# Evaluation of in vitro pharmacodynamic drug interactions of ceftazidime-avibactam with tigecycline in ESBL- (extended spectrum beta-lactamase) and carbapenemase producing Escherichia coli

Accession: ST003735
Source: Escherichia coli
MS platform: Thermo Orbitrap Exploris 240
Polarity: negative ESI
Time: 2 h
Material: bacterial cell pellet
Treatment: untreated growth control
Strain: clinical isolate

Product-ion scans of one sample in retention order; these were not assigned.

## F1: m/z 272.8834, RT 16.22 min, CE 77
STRONG: 99.9260; 116.9288
WEAK: 59.9389; 153.8932; 254.8706; 272.8833

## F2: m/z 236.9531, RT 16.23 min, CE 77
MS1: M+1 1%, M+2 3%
STRONG: 99.9260; 116.9287
WEAK: 59.4132; 70.5522; 74.7521; 119.2112; 222.3123

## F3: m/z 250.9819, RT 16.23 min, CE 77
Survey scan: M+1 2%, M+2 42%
STRONG: 166.6859; 178.9839; 196.9952; 218.6306; 247.2125

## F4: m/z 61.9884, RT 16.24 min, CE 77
STRONG: 61.9885
WEAK: 45.9936

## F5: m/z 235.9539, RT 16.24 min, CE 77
STRONG: 59.0139; 67.9591; 77.1105; 169.0804

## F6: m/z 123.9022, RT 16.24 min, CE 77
STRONG: 123.9023
WEAK: 94.0307

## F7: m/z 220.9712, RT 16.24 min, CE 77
STRONG: 76.9706; 178.9842

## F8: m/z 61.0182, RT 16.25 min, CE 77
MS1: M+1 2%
STRONG: 61.0182
WEAK: 60.9933

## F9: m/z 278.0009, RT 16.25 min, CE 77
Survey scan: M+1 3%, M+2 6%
STRONG: 57.0679; 61.9887; 66.6263; 85.3009; 150.5318; 236.7256

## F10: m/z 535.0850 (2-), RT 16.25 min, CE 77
STRONG: 182.7390; 718.1196; 984.6169

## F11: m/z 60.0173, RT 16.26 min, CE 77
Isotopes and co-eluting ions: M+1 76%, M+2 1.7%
STRONG: 60.0173

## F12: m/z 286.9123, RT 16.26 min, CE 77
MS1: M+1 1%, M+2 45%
STRONG: 214.9147; 232.9251
WEAK: 69.9717; 135.8204; 151.1366; 154.9474; 166.8720; 254.7609

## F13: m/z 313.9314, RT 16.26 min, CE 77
STRONG: 61.9884
WEAK: 50.9453; 54.2948; 72.7004; 95.3760; 102.3945; 108.0830; 108.6122; 115.2167; 166.2872

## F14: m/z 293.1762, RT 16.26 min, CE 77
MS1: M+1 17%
STRONG: 220.1467; 221.1549; 236.1068; 274.8811
WEAK: 62.0363; 192.1169

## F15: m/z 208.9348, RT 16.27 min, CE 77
STRONG: 68.3138; 85.3228

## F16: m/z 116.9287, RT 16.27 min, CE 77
STRONG: 99.9260; 116.9288
WEAK: 73.0295

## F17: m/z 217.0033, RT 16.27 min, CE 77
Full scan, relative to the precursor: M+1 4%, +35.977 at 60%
STRONG: 59.0139; 174.9931
WEAK: 51.4733; 63.5346; 96.5351; 144.7971

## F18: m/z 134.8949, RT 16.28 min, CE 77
STRONG: 134.8949
WEAK: 99.9259

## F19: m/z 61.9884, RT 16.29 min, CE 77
STRONG: 61.9885
WEAK: 45.9935

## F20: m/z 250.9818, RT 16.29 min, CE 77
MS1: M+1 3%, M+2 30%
STRONG: 112.0645; 135.9018; 150.1821

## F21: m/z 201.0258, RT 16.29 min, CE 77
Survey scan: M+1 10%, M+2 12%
STRONG: 59.0139
WEAK: 48.3483; 64.7659; 65.8704; 157.0369

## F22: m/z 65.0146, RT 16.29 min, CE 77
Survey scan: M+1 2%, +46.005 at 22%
STRONG: 65.0147
WEAK: 40.5159

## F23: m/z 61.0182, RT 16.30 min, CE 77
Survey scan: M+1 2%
STRONG: 61.0182
WEAK: 60.9931

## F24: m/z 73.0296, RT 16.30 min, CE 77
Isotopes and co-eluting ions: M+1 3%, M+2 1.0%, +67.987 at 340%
STRONG: 73.0296
WEAK: 56.3841

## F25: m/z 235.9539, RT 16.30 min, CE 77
STRONG: 59.0140; 61.9887; 87.0137; 212.0143; 222.2679

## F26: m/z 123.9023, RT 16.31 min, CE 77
STRONG: 123.9022
WEAK: 45.3721; 59.4916; 69.8667; 117.2102; 121.3183

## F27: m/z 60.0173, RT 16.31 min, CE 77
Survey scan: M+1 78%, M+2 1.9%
STRONG: 60.0173

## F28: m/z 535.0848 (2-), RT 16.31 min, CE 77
STRONG: 192.4450; 200.7224; 319.7389; 351.2627; 371.0514; 408.0074

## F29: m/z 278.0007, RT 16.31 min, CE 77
STRONG: 61.9887; 62.0117; 193.0185; 240.0278

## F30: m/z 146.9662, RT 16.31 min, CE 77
STRONG: 61.9885
WEAK: 52.9965; 87.0089; 115.0688; 122.0887
